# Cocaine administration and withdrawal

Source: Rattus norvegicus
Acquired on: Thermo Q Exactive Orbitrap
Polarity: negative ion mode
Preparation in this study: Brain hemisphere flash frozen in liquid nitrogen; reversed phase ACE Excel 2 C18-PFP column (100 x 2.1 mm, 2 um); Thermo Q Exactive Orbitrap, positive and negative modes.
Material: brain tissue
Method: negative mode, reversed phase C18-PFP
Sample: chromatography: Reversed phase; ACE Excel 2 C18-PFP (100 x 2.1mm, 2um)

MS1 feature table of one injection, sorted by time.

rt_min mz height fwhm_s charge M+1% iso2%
1.03 357.1 5.6e4 4 1 17 -
1.04 151.0 5.7e5 2 1 7 5
1.04 405.1 6.7e4 2 1 17 11
1.04 397.1 4.7e4 2 1 21 9
1.05 148.0 1.5e5 2 1 9 -
1.08 122.0 4.8e4 2 1 10 -
1.12 346.1 1.7e5 2 1 14 2
1.17 989.1 1.1e6 3 1 39 13
1.17 494.2 3.8e4 2 1 34 4
1.18 135.0 5.1e4 2 1 9 -
1.20 168.0 6.6e4 2 - - -
1.24 223.0 1.1e5 3 1 12 3
1.25 242.0 9.6e4 3 - - -
1.33 236.0 1.1e5 2 1 13 3
1.33 130.0 5.0e5 2 1 7 1
1.33 656.3 4.6e4 2 1 14 -
1.34 737.4 1.3e5 2 1 26 4
1.34 344.2 3.9e4 2 1 15 -
1.35 818.3 3.2e5 2 - - -
1.36 278.1 3.2e5 3 1 15 2
1.36 557.0 2.6e5 2 1 20 4
1.36 899.5 3.9e5 2 1 27 5
1.36 318.1 1.3e5 2 1 12 8
1.37 980.5 2.7e5 2 1 27 4
1.37 982.0 3.9e4 2 - - -
1.38 521.9 1.8e5 2 1 27 6
1.38 438.0 5.9e4 1 1 19 21
1.39 243.0 1.4e6 2 1 10 2
1.39 486.9 5.8e5 2 1 21 6
1.39 111.0 3.9e5 2 - - -
1.39 133.1 7.9e5 2 1 7 -
1.39 377.0 6.8e4 2 1 16 -
1.39 288.9 4.8e4 2 1 17 11
1.40 130.1 7.8e5 2 1 7 -
1.40 393.0 1.2e5 2 1 17 13
1.40 344.1 6.4e4 2 1 20 -
1.40 374.1 5.6e4 2 1 22 -
1.41 462.0 4.8e4 1 1 20 -
1.41 179.0 4.3e4 2 1 11 -
1.42 218.1 1.5e6 2 1 10 2
1.42 437.0 4.5e5 2 1 21 4
1.42 310.0 5.1e4 2 1 16 6
1.43 232.0 6.3e4 2 1 12 7
1.43 257.1 4.3e4 3 1 18 -
1.45 501.2 4.7e4 2 1 26 -
1.46 384.2 8.5e4 2 1 21 7
1.47 247.1 7.5e4 2 1 12 8
1.49 443.2 2.4e5 2 1 21 6
1.49 314.1 5.4e4 2 1 20 6
1.50 216.1 4.0e4 2 1 12 -
1.52 405.2 3.3e5 2 1 17 3
1.52 811.1 7.0e4 2 - - -
1.53 673.1 1.8e5 1 1 25 7
1.53 736.0 4.1e4 2 1 27 7
1.53 802.8 1.9e5 2 1 47 15
1.54 267.1 3.0e6 2 1 12 2
1.54 535.0 4.7e5 2 1 24 5
1.54 802.9 3.2e5 5 1 28 9
1.54 275.1 1.3e5 2 1 15 -
1.56 429.2 1.1e5 2 1 19 4
1.56 697.0 6.4e4 1 1 30 11
1.56 283.1 1.3e5 3 - - -
1.57 380.2 1.8e5 2 1 20 5
1.57 369.2 4.3e4 2 1 16 -
1.58 170.0 1.1e5 2 - - -
1.59 282.1 8.8e5 2 - - -
1.59 565.1 8.7e4 1 1 28 -
1.59 847.9 5.9e4 2 1 55 19
1.59 412.1 9.2e4 2 1 21 9
1.59 203.0 7.4e4 2 1 15 9
1.63 344.0 3.8e4 2 1 21 7
1.64 274.2 9.1e4 2 1 12 3
1.65 210.0 1.2e5 2 1 11 2
1.65 157.1 4.5e4 2 - - -
1.67 933.4 7.5e4 2 1 57 12
1.69 369.2 2.2e5 2 1 18 3
1.70 238.1 5.2e4 2 1 24 -
1.73 410.2 8.0e4 2 1 20 5
1.74 416.2 1.1e5 2 1 20 8
1.75 267.1 7.9e4 2 1 12 8
1.75 279.1 4.7e4 2 1 29 -
1.76 426.2 5.4e4 2 1 22 -
1.78 585.0 7.8e5 2 1 27 6
1.78 369.1 2.9e5 2 1 16 3
1.78 207.1 2.1e5 2 1 16 -
1.78 661.9 5.6e4 2 1 29 12
1.79 292.1 7.9e5 2 1 13 3
1.79 202.1 5.3e4 2 1 8 -
1.80 281.2 5.0e4 2 1 15 -
1.82 233.1 3.4e5 2 1 10 6
1.82 243.1 6.3e4 2 1 10 -
1.83 296.1 1.1e5 2 1 15 -
1.83 364.2 8.2e4 2 1 15 6
1.84 759.2 4.4e4 2 1 20 -
1.87 411.1 1.1e5 2 1 20 8
1.88 453.2 1.1e5 2 1 23 6
1.90 172.1 1.0e6 2 1 10 1
1.90 171.3 1.1e5 2 - - -
1.90 218.1 4.8e4 1 1 17 -
1.90 715.4 4.2e4 2 1 44 11
1.91 188.1 5.0e4 2 1 10 -
1.92 549.2 7.8e4 2 1 26 -
1.92 164.0 1.1e6 2 1 10 1
1.92 369.1 8.2e4 2 1 23 10
1.92 368.2 4.2e4 3 - - -
1.94 274.1 6.0e5 2 1 13 6
1.95 217.0 6.8e4 2 - - -
1.95 434.1 4.3e4 2 1 21 -
1.96 222.0 4.5e4 2 1 14 -
1.97 266.0 8.2e4 2 1 14 5
2.00 345.1 1.2e5 2 1 17 -
2.00 694.6 1.0e5 2 1 19 -
2.03 313.1 4.9e4 2 1 19 -
2.04 235.1 1.4e5 2 1 12 -
2.04 173.0 8.9e4 2 1 10 10
2.05 258.1 1.7e5 2 1 14 -
2.05 777.2 5.1e4 2 1 47 19
2.05 754.1 4.7e4 2 1 49 15
2.06 518.2 3.4e5 2 1 23 6
2.08 766.2 4.5e4 2 1 29 -
2.10 188.0 7.1e5 2 1 11 1
2.10 515.0 1.3e5 2 1 31 8
2.10 144.1 7.7e4 2 1 12 -
2.10 376.8 6.3e4 2 1 22 -
2.10 326.1 2.5e5 2 1 17 4
2.13 682.9 1.8e5 2 1 36 10
2.13 874.9 1.0e5 2 1 39 12
2.13 518.2 7.7e4 2 1 27 -
2.13 645.0 5.8e4 2 1 40 -
2.13 712.9 1.7e6 2 1 29 8
2.13 712.2 1.7e5 3 - - -
2.14 356.2 2.9e6 2 1 17 4
2.14 194.2 7.0e4 2 - - -
2.15 208.1 2.8e6 2 1 13 2
2.15 564.9 7.1e5 2 1 29 9
2.15 417.1 5.8e5 2 1 25 7
2.15 416.3 2.7e5 2 - - -
2.15 564.1 2.3e5 2 - - -
2.15 395.3 7.1e4 2 1 26 -
2.15 207.3 3.6e5 2 - - -
2.15 722.0 1.3e5 2 1 49 10
2.15 574.0 1.0e5 2 1 39 -
2.15 573.2 4.6e4 2 - - -
2.16 365.1 4.5e5 2 1 16 3
2.16 412.1 3.0e5 2 1 23 6
2.16 559.8 8.9e4 1 1 17 -
2.16 549.2 5.4e4 2 1 55 -
2.16 686.5 4.9e4 2 1 32 -
2.17 705.9 5.3e4 2 1 41 15
2.17 500.3 4.9e4 2 1 49 17
2.17 203.1 2.4e6 2 1 13 1
2.17 407.0 6.4e5 2 1 29 6
2.17 544.1 3.9e5 2 1 31 9
2.17 568.9 1.6e5 2 1 36 8
2.17 272.1 1.2e5 2 1 18 7
2.17 633.2 6.8e4 3 1 51 -
2.17 340.0 6.1e4 2 1 24 -
2.17 839.2 4.7e4 2 1 77 -
2.18 427.2 7.7e4 2 1 33 -
2.18 429.2 6.9e4 2 1 33 -
2.19 222.1 4.5e4 2 1 15 -
2.19 258.1 4.0e4 2 1 18 28
2.22 830.2 7.0e4 2 1 23 -
2.22 356.2 3.3e5 2 1 19 -
2.22 712.9 7.6e4 2 1 35 16
2.26 249.1 2.3e5 2 1 12 2
2.26 499.0 5.7e4 1 1 25 -
2.28 701.6 1.8e5 2 1 22 -
2.29 194.0 4.3e5 2 1 11 1
2.31 815.7 9.2e4 1 1 28 -
2.39 444.2 9.4e4 2 1 24 -
2.42 851.3 6.7e4 2 1 46 14
2.42 322.1 5.4e4 2 1 19 5
2.43 224.0 7.0e4 2 - - -
2.44 231.1 1.2e5 2 1 13 -
2.46 879.7 5.5e4 3 1 36 -
2.53 822.7 1.1e5 2 1 23 -
2.57 309.0 5.6e4 2 1 16 9
2.60 414.1 1.9e5 4 1 25 6
2.62 225.2 5.3e4 22 - - -
2.63 858.2 9.8e4 2 1 35 8
2.63 389.2 2.3e5 2 1 17 11
2.67 886.9 7.1e4 4 1 59 6
2.71 422.1 6.8e4 7 1 25 -
2.71 446.2 5.8e4 2 1 29 8
2.72 814.9 5.7e4 2 1 51 15
2.73 414.1 1.9e5 2 1 21 5
2.73 187.0 1.2e5 2 1 10 6
2.76 400.2 5.8e5 2 1 23 4
2.76 800.9 1.6e5 2 1 47 13
2.76 922.3 5.2e4 4 1 32 -
2.84 739.2 1.2e5 2 1 20 4
2.87 441.3 4.3e4 2 1 41 14
2.88 336.1 4.4e4 2 1 20 17
2.89 198.0 4.4e6 2 1 9 -
2.89 200.0 1.4e6 2 1 10 1
2.89 396.9 1.2e6 2 1 25 -
2.89 398.9 7.4e5 2 1 19 19
2.89 419.1 1.4e5 2 1 27 -
2.89 821.0 8.9e4 3 1 54 -
